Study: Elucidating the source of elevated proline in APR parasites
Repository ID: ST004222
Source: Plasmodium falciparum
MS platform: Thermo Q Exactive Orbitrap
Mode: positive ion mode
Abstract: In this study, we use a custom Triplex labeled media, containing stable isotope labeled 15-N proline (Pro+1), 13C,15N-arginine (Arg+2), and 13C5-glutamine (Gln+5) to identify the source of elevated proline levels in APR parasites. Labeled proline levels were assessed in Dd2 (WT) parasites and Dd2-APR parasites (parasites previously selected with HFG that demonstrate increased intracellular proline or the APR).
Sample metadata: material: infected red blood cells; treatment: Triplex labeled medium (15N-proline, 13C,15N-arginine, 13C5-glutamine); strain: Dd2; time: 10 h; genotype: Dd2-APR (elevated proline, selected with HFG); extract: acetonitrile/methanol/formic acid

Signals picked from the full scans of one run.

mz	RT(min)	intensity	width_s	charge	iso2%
300.916	8.79	2.7e5	12	-	-
236.995	8.79	1.7e5	11	-	-
88.023	8.80	1.5e5	2	-	-
100.087	8.80	1.2e5	5	-	-
136.931	8.80	1.6e5	17	-	-
145.000	8.80	1.5e5	10	-	-
218.985	8.81	4.4e5	15	-	-
350.893	8.81	2.3e5	15	-	-
248.150	8.81	2.2e5	5	1	-
325.927	8.81	1.3e5	10	-	-
193.974	8.83	2.2e5	14	-	-
214.008	8.83	1.4e5	24	-	-
88.023	8.83	1.2e5	3	-	-
100.086	8.84	1.2e5	3	-	-
306.076	8.85	1.6e5	4	-	-
100.050	8.86	1.4e5	11	-	-
245.946	8.87	1.7e5	26	-	-
118.100	8.89	1.2e5	1	-	-
143.082	8.89	2.0e5	5	-	-
214.100	8.90	1.3e5	3	-	-
77.038	8.91	3.6e5	9	1	-
220.935	8.91	2.0e5	28	-	-
119.084	8.92	1.9e5	4	-	-
226.901	8.92	1.4e5	24	-	-
214.079	8.92	1.2e5	8	-	-
117.465	8.93	1.2e5	3	-	-
156.042	8.93	6.7e5	5	1	8
204.919	8.93	1.5e5	27	-	-
118.712	8.93	1.2e5	3	-	-
257.147	8.94	4.8e5	3	1	-
214.056	8.94	1.2e5	6	-	-
118.100	8.96	2.8e5	2	-	-
214.122	8.96	1.1e5	1	-	-
222.929	8.96	1.7e5	27	-	-
294.888	8.97	1.2e5	22	-	-
214.124	8.98	1.3e5	3	-	-
297.917	8.99	1.3e5	22	-	-
244.911	8.99	1.2e5	20	-	-
214.101	9.01	1.2e5	10	-	-
131.118	9.02	4.5e5	4	-	-
250.178	9.03	3.5e5	30	1	-
288.922	9.04	2.1e5	24	-	-
100.065	9.04	1.3e5	1	-	-
214.055	9.04	1.2e5	1	-	-
190.108	9.05	1.2e5	4	-	-
274.901	9.06	1.5e5	20	-	-
100.087	9.08	1.3e5	5	-	-
214.124	9.08	1.2e5	6	-	-
142.948	9.09	4.9e5	12	-	-
266.173	9.09	1.2e5	12	-	-
100.065	9.10	1.2e5	3	-	-
142.948	9.10	5.2e5	2	-	-
375.224	9.10	2.8e5	6	-	-
298.084	9.11	1.2e5	4	-	-
100.065	9.13	1.2e5	3	-	-
77.038	9.15	4.0e5	16	-	-
71.062	9.16	1.5e5	2	-	-
144.982	9.16	3.4e5	64	-	-
100.086	9.16	1.3e5	3	-	-
214.170	9.17	1.3e5	8	-	-
686.099	9.17	1.7e5	8	1	-
132.102	9.18	4.7e5	6	-	-
175.982	9.18	1.7e5	3	-	-
178.268	9.18	1.6e5	5	-	-
100.065	9.18	1.5e5	1	-	-
214.057	9.18	1.2e5	5	-	-
198.156	9.18	1.1e5	3	-	-
214.079	9.18	1.3e5	14	-	-
198.177	9.18	1.2e5	25	-	-
181.091	9.19	1.5e5	4	-	-
178.117	9.19	7.1e5	5	1	-
160.093	9.19	6.9e5	5	-	-
176.117	9.19	5.4e5	4	-	-
71.062	9.19	2.6e5	2	-	-
159.096	9.19	2.4e5	5	-	-
178.271	9.19	1.8e5	3	-	-
175.980	9.19	1.8e5	3	-	-
319.061	9.19	1.2e5	5	-	-
145.105	9.19	1.1e5	4	-	-
199.102	9.19	7.8e5	4	-	-
221.084	9.19	2.8e5	5	-	-
158.093	9.19	1.6e5	4	-	-
159.109	9.20	1.9e5	5	-	-
214.101	9.20	1.2e5	5	-	-
177.130	9.22	1.8e5	3	-	-
100.086	9.22	1.4e5	1	-	-
214.123	9.22	1.3e5	2	-	-
112.051	9.22	1.1e5	7	-	-
101.079	9.23	6.1e5	1	1	-
77.038	9.23	3.8e5	2	-	-
198.177	9.23	1.3e5	24	-	-
214.056	9.23	1.3e5	3	-	-
214.079	9.23	1.1e5	5	-	-
324.060	9.23	2.1e5	7	-	-
148.043	9.23	1.5e5	5	-	-
177.183	9.24	1.6e5	2	-	-
118.072	9.25	2.4e5	1	-	-
114.092	9.25	1.8e5	154	-	-
77.038	9.26	3.5e5	5	-	-
141.114	9.26	1.3e5	6	-	-
